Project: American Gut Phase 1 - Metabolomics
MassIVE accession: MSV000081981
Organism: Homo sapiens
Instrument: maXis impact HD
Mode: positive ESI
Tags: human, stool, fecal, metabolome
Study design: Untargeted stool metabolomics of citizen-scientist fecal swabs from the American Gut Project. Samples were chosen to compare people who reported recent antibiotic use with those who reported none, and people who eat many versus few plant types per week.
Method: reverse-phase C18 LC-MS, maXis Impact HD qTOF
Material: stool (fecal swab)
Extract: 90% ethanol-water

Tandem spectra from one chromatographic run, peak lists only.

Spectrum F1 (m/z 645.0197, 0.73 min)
[
274.175 71,
335.173 57,
379.993 51,
397.004 47,
415.932 59,
432.912 100,
550.509 65,
600.129 73,
604.039 75,
614.063 63
]

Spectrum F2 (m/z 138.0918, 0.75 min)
[
79.022 11,
114.969 7,
116.971 8,
125.010 10,
138.094 100
]

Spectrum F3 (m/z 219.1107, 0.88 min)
[
90.053 10,
113.018 11,
181.106 7,
196.007 9,
217.104 100,
219.110 70
]

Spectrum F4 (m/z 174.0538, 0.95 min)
[
97.067 6,
128.106 7,
131.036 13,
140.038 9,
150.012 10,
151.020 12,
155.108 7,
161.937 6,
163.030 8,
174.053 100
]

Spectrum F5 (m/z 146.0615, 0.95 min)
[
93.020 4,
104.007 3,
118.068 7,
125.037 4,
126.049 5,
128.053 15,
134.042 7,
135.034 3,
146.060 100
]

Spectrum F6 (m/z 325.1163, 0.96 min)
[
83.061 6,
111.083 6,
174.054 100,
175.052 16,
192.064 6,
212.104 8,
267.181 6,
275.158 13,
277.100 7,
307.034 6
]

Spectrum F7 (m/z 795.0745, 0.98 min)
[
80.951 7,
174.054 22,
299.982 9,
550.872 7,
601.932 8,
644.010 100,
645.004 15,
658.507 7,
737.866 8,
750.059 9
]

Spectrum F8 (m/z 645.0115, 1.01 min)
[
204.953 25,
256.924 18,
324.048 31,
386.821 32,
395.086 27,
448.476 29,
489.985 21,
515.018 22,
643.504 25,
645.019 100
]

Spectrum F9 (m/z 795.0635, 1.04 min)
[
389.071 12,
414.099 9,
509.859 9,
560.926 8,
633.459 10,
644.006 100,
645.022 25,
729.937 14,
731.920 11,
747.099 11
]

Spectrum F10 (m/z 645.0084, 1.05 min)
[
292.918 62,
298.918 83,
331.101 57,
394.866 100,
399.051 64,
438.122 74,
481.126 81,
495.818 83,
506.840 62,
558.897 71
]

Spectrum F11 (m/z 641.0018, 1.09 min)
[
115.037 50,
331.965 47,
338.003 47,
351.963 47,
397.201 42,
454.941 66,
470.163 66,
488.086 56,
498.358 67,
641.006 100
]

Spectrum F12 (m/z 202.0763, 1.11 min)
[
146.938 37,
158.028 36,
172.954 49,
177.939 37,
183.089 29,
202.073 100
]

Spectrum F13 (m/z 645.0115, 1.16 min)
[
393.902 38,
414.961 39,
421.881 43,
475.030 32,
481.805 36,
539.004 44,
559.989 48,
603.042 36,
633.676 34,
645.014 100
]

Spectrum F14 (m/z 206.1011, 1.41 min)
[
118.069 27,
132.084 9,
143.069 12,
144.080 16,
146.061 49,
159.089 20,
170.060 21,
171.064 9,
188.072 100,
189.073 13
]

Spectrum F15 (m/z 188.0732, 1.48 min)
[
114.922 8,
118.063 8,
128.079 7,
131.977 9,
135.984 8,
146.063 21,
148.052 9,
166.984 9,
181.957 14,
188.070 100
]

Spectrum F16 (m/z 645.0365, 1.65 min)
[
314.864 51,
319.979 92,
399.097 84,
440.950 54,
478.075 73,
537.424 92,
560.221 65,
613.819 65,
641.231 62,
642.832 100
]

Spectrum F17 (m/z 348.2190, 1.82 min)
[
107.050 6,
135.081 6,
177.042 11,
195.061 8,
218.969 7,
281.031 8,
302.191 6,
305.050 16,
330.210 7,
348.217 100
]

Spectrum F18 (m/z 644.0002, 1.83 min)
[
132.102 10,
167.998 9,
292.136 11,
309.120 11,
339.164 12,
431.069 13,
466.071 12,
602.036 9,
629.200 10,
644.007 100
]

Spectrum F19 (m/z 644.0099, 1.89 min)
[
387.166 7,
424.113 7,
478.096 11,
572.924 8,
597.341 7,
606.948 8,
629.069 8,
641.038 8,
642.007 10,
644.008 100
]

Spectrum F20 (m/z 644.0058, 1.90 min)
[
195.038 7,
229.151 7,
310.911 6,
432.829 7,
475.111 7,
482.175 7,
622.025 7,
641.009 12,
641.499 7,
644.011 100
]

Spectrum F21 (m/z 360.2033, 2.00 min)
[
102.094 43,
123.115 19,
169.138 9,
178.820 10,
179.084 9,
218.140 9,
312.083 14,
338.943 9,
358.192 15,
360.203 100
]

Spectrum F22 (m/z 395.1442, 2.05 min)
[
120.970 15,
136.076 19,
160.062 12,
241.083 12,
305.158 100,
306.160 17,
341.095 15,
347.188 15,
393.229 15,
395.141 52
]

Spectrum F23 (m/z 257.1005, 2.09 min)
[
89.060 3,
122.061 3,
126.055 4,
140.059 3,
169.125 3,
197.104 3,
232.931 3,
239.142 3,
255.085 3,
257.101 100
]

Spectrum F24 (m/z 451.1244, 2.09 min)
[
163.110 7,
213.025 10,
221.029 8,
240.021 7,
241.021 8,
260.148 8,
281.138 7,
291.120 9,
331.163 13,
451.125 100
]

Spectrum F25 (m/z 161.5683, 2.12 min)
[
100.991 16,
113.036 14,
122.041 8,
124.992 11,
126.046 60,
126.121 9,
137.012 18,
139.053 100,
140.049 8,
148.059 41
]

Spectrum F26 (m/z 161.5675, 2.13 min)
[
100.992 11,
104.032 13,
113.035 51,
119.002 11,
126.047 37,
135.050 12,
139.054 100,
141.046 10,
148.057 56,
157.021 9
]

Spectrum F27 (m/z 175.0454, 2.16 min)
[
126.045 8,
132.983 2,
133.034 14,
135.050 4,
137.037 3,
142.043 5,
146.045 23,
155.049 32,
163.025 2,
175.045 100
]

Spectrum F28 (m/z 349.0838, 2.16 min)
[
133.019 4,
145.018 6,
159.033 5,
177.044 11,
201.047 5,
203.058 8,
221.073 16,
251.082 9,
291.076 13,
349.082 100
]

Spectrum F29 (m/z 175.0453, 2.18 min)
[
88.079 2,
123.909 2,
126.043 9,
129.038 2,
133.017 3,
133.034 12,
142.035 3,
146.041 13,
155.047 23,
175.045 100
]

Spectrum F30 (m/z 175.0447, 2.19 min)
[
92.929 4,
100.030 3,
126.045 6,
133.034 6,
135.052 7,
146.041 24,
155.048 39,
163.030 4,
170.057 4,
175.045 100
]
